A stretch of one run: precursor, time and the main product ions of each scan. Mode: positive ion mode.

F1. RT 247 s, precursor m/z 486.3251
- vs, >60%: 486.327
- s, 25-60%: 95.050; 103.076; 394.154
- m, 5-25%: 87.049; 89.060; 107.088; 147.100; 157.086; 171.112; 173.084; 187.152; 191.130; 195.128; 211.130; 237.136; 271.089; 283.117; 299.081; 311.070; 355.656; 398.988; 403.204; 428.325; 429.268; 433.256; 438.148; 484.250

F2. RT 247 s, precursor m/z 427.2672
- vs, >60%: 427.266
- s, 25-60%: 97.061; 99.041; 125.059; 125.088; 135.044; 135.120; 161.093; 165.048; 165.120; 195.094; 196.137; 221.133; 223.165; 225.146; 232.127; 234.176; 323.194; 324.145; 325.144; 327.695; 353.224; 358.203; 377.165; 405.147; 425.244; 425.252
- m, 5-25%: 409.234

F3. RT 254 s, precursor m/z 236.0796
- vs, >60%: 236.078
- s, 25-60%: 113.061; 131.070; 141.023; 155.072; 159.028; 163.082; 177.087; 190.114; 200.138; 218.110; 219.142
- m, 5-25%: 98.853; 133.062; 205.811; 218.989
- w, <5%: 157.807

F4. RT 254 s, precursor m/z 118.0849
- vs, >60%: 118.084
- m, 5-25%: 99.002

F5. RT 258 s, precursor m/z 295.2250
- vs, >60%: 99.081; 117.067; 137.059; 189.116; 243.072; 277.216; 285.194; 295.222
- s, 25-60%: 91.052; 105.071; 119.098; 125.094; 131.081; 133.096; 135.083; 135.115; 137.096; 147.114; 149.134; 151.107; 185.150; 203.082; 204.151; 233.137; 259.206; 276.222; 277.184; 278.221

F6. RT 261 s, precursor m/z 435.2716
- vs, >60%: 435.272
- s, 25-60%: 121.061; 125.064; 155.069; 156.076; 179.103; 183.097; 189.132; 193.122; 215.196; 217.110; 235.141; 247.171; 286.088; 289.170; 317.179; 327.702; 366.136; 385.227; 391.306; 401.195; 419.231; 425.269; 433.216; 433.258
- m, 5-25%: 181.045; 227.121; 245.097

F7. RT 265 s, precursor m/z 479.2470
- vs, >60%: 111.043; 217.106; 261.105; 433.206
- s, 25-60%: 109.101; 120.081; 137.061; 155.077; 162.063; 184.094; 218.113; 225.166; 227.100; 233.073; 246.066; 262.115; 263.152; 279.223; 285.107; 307.179; 309.112; 330.193; 377.246; 422.515; 443.226; 461.333; 477.204; 477.252

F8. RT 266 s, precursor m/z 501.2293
- vs, >60%: 501.229
- m, 5-25%: 103.068; 109.062; 114.093; 123.082; 133.084; 137.056; 140.066; 151.110; 167.100; 175.151; 177.108; 179.101; 199.124; 209.112; 219.110; 221.118; 261.140; 287.169; 293.179; 307.162; 361.268; 415.159; 431.333; 453.180; 467.264; 469.268; 485.322

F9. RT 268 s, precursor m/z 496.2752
- vs, >60%: 157.089; 263.149
- s, 25-60%: 115.074; 124.081; 125.057; 129.059; 155.069; 167.103; 169.051; 177.108; 183.108; 199.062; 201.118; 205.087; 211.060; 217.106; 235.822; 261.130; 267.195; 280.234; 325.202; 418.996; 423.279; 433.218; 463.744; 480.268; 493.281; 494.312

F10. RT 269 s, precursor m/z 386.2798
- vs, >60%: 136.088; 214.089; 257.184; 349.192; 386.278
- s, 25-60%: 95.048; 95.083; 126.131; 129.054; 130.120; 153.056; 158.147; 176.133; 193.122; 225.150; 241.192; 244.152; 245.069; 331.187; 340.268; 341.236; 349.244; 357.136; 367.202; 368.250; 369.277; 370.183; 384.244

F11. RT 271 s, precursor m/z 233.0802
- vs, >60%: 156.071; 171.102; 217.143
- s, 25-60%: 126.974; 149.015; 155.144; 174.113; 199.135; 217.109
- m, 5-25%: 122.014; 175.030

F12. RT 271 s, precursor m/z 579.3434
- vs, >60%: 124.078; 349.174; 577.287; 577.336
- s, 25-60%: 173.084; 177.111; 199.133; 232.136; 247.124; 263.135; 269.180; 271.134; 282.124; 307.123; 315.231; 325.152; 337.103; 355.184; 359.203; 365.195; 389.236; 457.086; 479.236; 507.708; 520.345; 550.313; 555.647; 561.346

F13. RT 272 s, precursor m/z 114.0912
- vs, >60%: 114.091
- m, 5-25%: 80.035

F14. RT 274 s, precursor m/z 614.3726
- vs, >60%: 163.058; 255.231
- s, 25-60%: 127.040; 177.109; 273.240; 287.145; 435.288; 538.319
- m, 5-25%: 93.070; 111.114; 133.086; 143.107; 181.154; 199.130; 220.223; 228.173; 265.161; 325.106; 333.039; 358.218; 417.164; 425.249; 439.935; 447.157; 541.317; 563.335; 611.929; 612.375

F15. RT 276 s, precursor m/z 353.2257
- vs, >60%: 199.099; 351.213; 353.229
- s, 25-60%: 76.040; 79.051; 97.114; 111.053; 114.091; 159.121; 209.086; 212.130; 261.181; 284.164; 297.196; 315.185; 326.878; 332.215; 333.198; 351.172; 351.264
- m, 5-25%: 142.046; 180.116; 255.208; 287.205; 319.193

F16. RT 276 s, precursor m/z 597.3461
- vs, >60%: 89.060; 102.067; 133.085; 298.173; 337.191; 595.364
- s, 25-60%: 123.077; 129.093; 137.056; 193.111; 199.152; 205.056; 208.139; 229.042; 239.164; 253.047; 255.230; 256.232; 319.171; 333.198; 335.175; 366.101; 383.227; 403.160; 491.789; 539.330; 582.318; 595.209

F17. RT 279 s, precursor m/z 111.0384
- vs, >60%: 79.016; 88.023; 96.006
- s, 25-60%: 87.003; 92.079
- m, 5-25%: 93.131

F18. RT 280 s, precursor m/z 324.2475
- vs, >60%: 324.249
- s, 25-60%: 115.078
- m, 5-25%: 99.053; 109.097; 150.092; 193.078; 209.121; 219.174; 225.058; 244.982; 247.118; 255.049; 269.164; 278.046; 291.154; 291.202; 307.078; 309.203
- w, <5%: 266.055; 310.236

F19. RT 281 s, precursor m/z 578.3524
- vs, >60%: 135.076; 139.110; 155.094; 167.103; 177.119; 188.981; 206.116; 217.142; 227.127; 228.125; 233.146; 249.157; 274.029; 319.197; 337.100; 379.238; 399.950; 413.221; 437.266; 446.253; 447.136; 463.252; 505.154; 541.299; 550.355; 563.156; 576.284
- s, 25-60%: 324.249

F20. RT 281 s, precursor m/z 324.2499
- vs, >60%: 324.254
- m, 5-25%: 99.043; 107.966; 115.076; 117.087; 121.037; 153.091; 161.093; 167.028; 193.070; 203.017; 209.052; 233.119; 243.144; 271.187; 275.090; 285.087; 285.134; 289.146; 291.151; 299.256; 304.180; 305.172; 307.082
- w, <5%: 308.009

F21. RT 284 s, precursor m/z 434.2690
- vs, >60%: 365.273
- s, 25-60%: 109.064; 125.090; 156.076; 179.101; 203.108; 236.106; 240.229; 271.184; 335.106; 378.313; 381.242; 400.223; 415.188; 417.217
- m, 5-25%: 139.107; 177.048; 239.078; 262.175; 273.115; 285.097; 289.163; 307.273; 374.976; 375.254; 376.162; 409.311; 418.186

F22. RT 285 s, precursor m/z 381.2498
- vs, >60%: 163.075; 167.159; 183.176; 281.214; 347.260; 381.254
- s, 25-60%: 119.101; 127.077; 131.093; 208.096; 222.972; 240.226; 241.130; 295.089; 307.225; 321.117; 323.001; 327.065; 327.177; 344.196; 364.187; 364.297; 365.235; 365.288
- m, 5-25%: 141.971; 201.011

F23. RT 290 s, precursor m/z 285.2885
- vs, >60%: 240.233; 285.286
- s, 25-60%: 97.063; 114.104; 241.231; 254.177
- m, 5-25%: 109.103; 123.080; 155.141; 167.100; 183.170; 185.121; 217.084; 221.053; 224.206; 225.216; 239.143; 241.068; 243.091; 251.204; 252.213; 261.127; 267.127; 268.105; 268.926; 277.218; 283.696

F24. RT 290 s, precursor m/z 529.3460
- vs, >60%: 101.061; 103.074; 129.052; 140.143; 143.105; 157.104; 161.138; 163.062; 196.106; 209.144; 220.950; 241.139; 249.119; 275.087; 299.012; 321.029; 347.216; 349.174; 411.252; 433.223; 447.115; 468.229; 493.374; 496.253; 496.333; 508.017; 511.343; 527.732

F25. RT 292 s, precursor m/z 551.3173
- vs, >60%: 549.375
- s, 25-60%: 141.148; 167.097; 235.102; 250.939; 285.158; 285.191; 287.169; 302.373; 313.180; 334.142; 334.204; 349.267; 388.260; 405.259; 415.090; 415.163; 417.232; 430.871; 436.875; 480.312; 483.239; 493.241; 514.093; 530.342; 531.373; 544.810; 548.962

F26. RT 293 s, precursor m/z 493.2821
- vs, >60%: 99.077; 136.078; 155.070; 155.097; 157.099; 171.086; 211.164; 242.035; 246.147; 276.797; 290.141; 331.202; 345.270; 351.246; 355.165; 414.305; 425.966; 433.322; 447.312; 474.833; 476.355; 477.288; 490.961; 491.327
- s, 25-60%: 177.108; 224.936; 319.196; 461.931

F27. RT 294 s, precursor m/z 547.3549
- vs, >60%: 547.359
- s, 25-60%: 123.062; 127.079; 139.070; 144.108; 146.096; 155.124; 166.995; 199.124; 225.110; 227.133; 241.037; 305.075; 306.215; 325.127; 346.249; 350.226; 491.291; 495.168; 513.804; 529.294; 533.501; 544.337; 545.260; 545.352; 545.406
- m, 5-25%: 89.069; 511.306

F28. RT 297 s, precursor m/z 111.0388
- vs, >60%: 88.025; 98.027
- s, 25-60%: 79.016; 91.029; 91.946; 96.008; 99.011; 99.949; 100.031
- m, 5-25%: 97.881; 108.956

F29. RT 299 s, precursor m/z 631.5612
- vs, >60%: 280.263; 316.284
- m, 5-25%: 143.108; 164.107; 179.058; 179.101; 196.103; 224.105; 224.126; 235.117; 241.195; 249.144; 262.254; 281.264; 284.883; 314.099; 315.192; 317.292; 319.185; 341.167; 349.248; 374.199; 424.249; 485.261; 564.360; 611.212; 629.293; 629.312

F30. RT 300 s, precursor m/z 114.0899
- vs, >60%: 114.092
- m, 5-25%: 83.684

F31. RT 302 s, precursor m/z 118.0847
- vs, >60%: 118.086
- m, 5-25%: 107.249

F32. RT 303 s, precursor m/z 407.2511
- vs, >60%: 389.247; 407.254
- s, 25-60%: 121.038; 245.184
- m, 5-25%: 80.946; 111.039; 119.083; 121.098; 122.043; 141.124; 143.105; 159.033; 173.136; 178.126; 208.185; 233.201; 243.044; 245.075; 263.158; 267.165; 313.177; 328.051; 329.190; 329.240; 341.215; 352.234; 405.202; 405.319

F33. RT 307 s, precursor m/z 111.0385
- vs, >60%: 79.017; 87.002; 97.031; 99.008
- s, 25-60%: 88.020
- m, 5-25%: 81.082

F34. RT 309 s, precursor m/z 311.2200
- vs, >60%: 289.217
- s, 25-60%: 124.118; 146.103; 151.075; 162.063; 167.136; 171.102; 172.987; 253.107; 277.184; 291.202; 291.239
- m, 5-25%: 153.113; 158.089; 167.067; 277.141

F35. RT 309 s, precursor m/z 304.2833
- vs, >60%: 97.098; 134.077; 135.122; 251.270; 278.095
- s, 25-60%: 107.084; 125.097; 140.139; 183.119; 205.988; 224.239; 255.081; 259.203; 268.260; 286.277; 287.204
- m, 5-25%: 203.198; 269.291; 269.314

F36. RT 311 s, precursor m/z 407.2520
- vs, >60%: 407.252
- s, 25-60%: 109.064; 121.040
- m, 5-25%: 131.084; 139.051; 151.110; 175.114; 199.147; 205.119; 223.207; 243.218; 249.106; 252.197; 262.050; 279.888; 293.166; 311.168; 315.196; 327.173; 327.256; 352.271; 361.230; 364.946; 367.956; 390.245; 391.157; 405.139; 405.221

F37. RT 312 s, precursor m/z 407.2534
- vs, >60%: 121.038; 389.243; 407.254
- m, 5-25%: 98.070; 99.079; 113.065; 115.035; 135.125; 143.079; 151.112; 155.109; 197.045; 199.110; 251.195; 269.171; 288.231; 315.192; 323.999; 346.990; 350.033; 351.209; 358.880; 367.152; 390.243; 390.300; 398.190; 405.171; 405.221

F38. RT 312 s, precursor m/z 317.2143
- vs, >60%: 299.202
- s, 25-60%: 91.056; 93.068; 104.067; 106.052; 121.103; 133.110; 135.115; 137.129; 149.059; 149.137; 193.153; 206.151; 217.195; 225.115; 233.034; 255.205; 258.068; 263.239; 265.200; 298.101; 299.259; 300.212; 301.205; 315.189; 317.214
- m, 5-25%: 252.165; 298.012

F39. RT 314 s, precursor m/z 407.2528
- vs, >60%: 407.254
- s, 25-60%: 121.041; 389.244
- m, 5-25%: 97.065; 105.065; 120.952; 139.053; 148.122; 154.096; 155.149; 173.092; 177.124; 208.099; 232.967; 246.060; 259.206; 279.233; 299.221; 345.107; 349.237; 352.178; 355.679; 369.151; 371.178; 373.199; 390.249; 405.225; 405.254

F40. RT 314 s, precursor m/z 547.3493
- vs, >60%: 547.355
- s, 25-60%: 90.974; 141.070; 143.103; 153.088; 192.104; 195.144; 255.180; 267.146; 267.191; 279.157; 283.157; 291.229; 305.846; 323.151; 327.155; 337.100; 339.191; 341.200; 351.209; 400.220; 411.155; 433.971; 465.025; 510.390; 527.348; 538.527; 545.338

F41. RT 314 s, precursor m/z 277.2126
- vs, >60%: 93.072; 135.046; 161.136; 173.118; 219.145; 223.159
- s, 25-60%: 117.070; 134.061; 187.149; 218.157; 223.133; 234.955; 236.066; 259.078

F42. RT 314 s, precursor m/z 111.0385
- vs, >60%: 99.009
- s, 25-60%: 79.017; 88.022
- m, 5-25%: 78.071; 100.055

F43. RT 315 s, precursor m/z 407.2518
- vs, >60%: 407.246
- s, 25-60%: 121.039; 122.036; 125.092; 132.101; 137.098; 165.130; 189.184; 201.034; 261.146; 317.172; 332.158; 359.204; 360.249; 388.198; 391.290
- m, 5-25%: 135.051; 269.167; 294.239; 305.217; 322.130; 367.186; 369.220; 387.168; 389.238; 389.307; 399.024; 405.255

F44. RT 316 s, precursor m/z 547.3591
- vs, >60%: 545.352; 547.365
- s, 25-60%: 114.106; 129.063; 143.084; 162.104; 165.091; 166.110; 173.128; 205.084; 229.138; 233.067; 233.152; 243.066; 245.144; 299.142; 327.213; 338.909; 370.252; 372.144; 429.243; 431.272; 483.327; 491.371; 509.322; 511.316; 526.974; 531.327

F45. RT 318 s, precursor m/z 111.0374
- vs, >60%: 74.979; 79.016; 87.002; 88.023; 97.008; 97.032; 100.033; 109.035

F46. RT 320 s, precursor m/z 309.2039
- vs, >60%: 111.045; 135.115; 155.015; 179.072; 209.161; 223.160; 233.146; 257.025; 290.182; 307.211
- s, 25-60%: 195.111; 217.101; 229.105; 235.206; 247.193; 291.195; 292.193; 306.152

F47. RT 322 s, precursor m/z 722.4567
- vs, >60%: 437.194
- s, 25-60%: 167.105; 286.075; 309.176; 438.197
- m, 5-25%: 107.082; 129.097; 135.122; 155.124; 159.113; 171.063; 183.116; 217.087; 218.933; 279.217; 290.244; 291.161; 312.917; 335.299; 336.049; 393.295; 393.354; 465.296; 475.159; 493.219; 514.237; 622.360; 701.777

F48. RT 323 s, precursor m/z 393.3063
- vs, >60%: 393.305
- s, 25-60%: 93.047; 268.263; 290.249; 306.194; 335.301; 359.218
- m, 5-25%: 110.075; 126.054; 156.072; 162.134; 188.151; 245.113; 249.210; 276.222; 277.913; 281.177; 288.923; 289.941; 291.252; 308.865; 325.177; 327.231; 335.212; 341.244; 345.133; 379.369; 391.235

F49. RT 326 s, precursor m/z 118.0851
- vs, >60%: 118.085
- m, 5-25%: 109.006

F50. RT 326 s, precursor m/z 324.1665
- vs, >60%: 176.084; 324.170
- s, 25-60%: 108.049; 121.061; 132.101; 133.064; 143.085; 151.076; 155.104; 161.057; 186.107; 189.086; 200.082; 211.069; 215.097; 228.111; 235.078; 236.085; 243.099; 246.191; 258.918; 267.108; 267.143; 282.118; 295.164; 306.010; 308.222; 322.198

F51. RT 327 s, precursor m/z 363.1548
- vs, >60%: 85.052; 95.085; 111.077; 113.099; 125.095; 128.112; 145.098; 164.077; 217.201; 237.234; 251.147; 267.276; 301.264; 347.079; 347.249; 361.246; 363.158
- s, 25-60%: 109.095; 133.099; 221.825; 224.942; 224.996; 320.288; 325.145; 327.224; 329.962; 347.119; 361.193

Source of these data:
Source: Homo sapiens
Instrument: maXis
Study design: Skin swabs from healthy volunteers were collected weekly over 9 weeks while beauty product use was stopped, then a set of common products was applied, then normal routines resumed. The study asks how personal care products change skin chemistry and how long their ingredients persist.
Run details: treatment: personal products resumed; method: C18 positive ESI, maXis Q-TOF; material: skin swab, Face; time: week 8; clinical group: healthy
Title: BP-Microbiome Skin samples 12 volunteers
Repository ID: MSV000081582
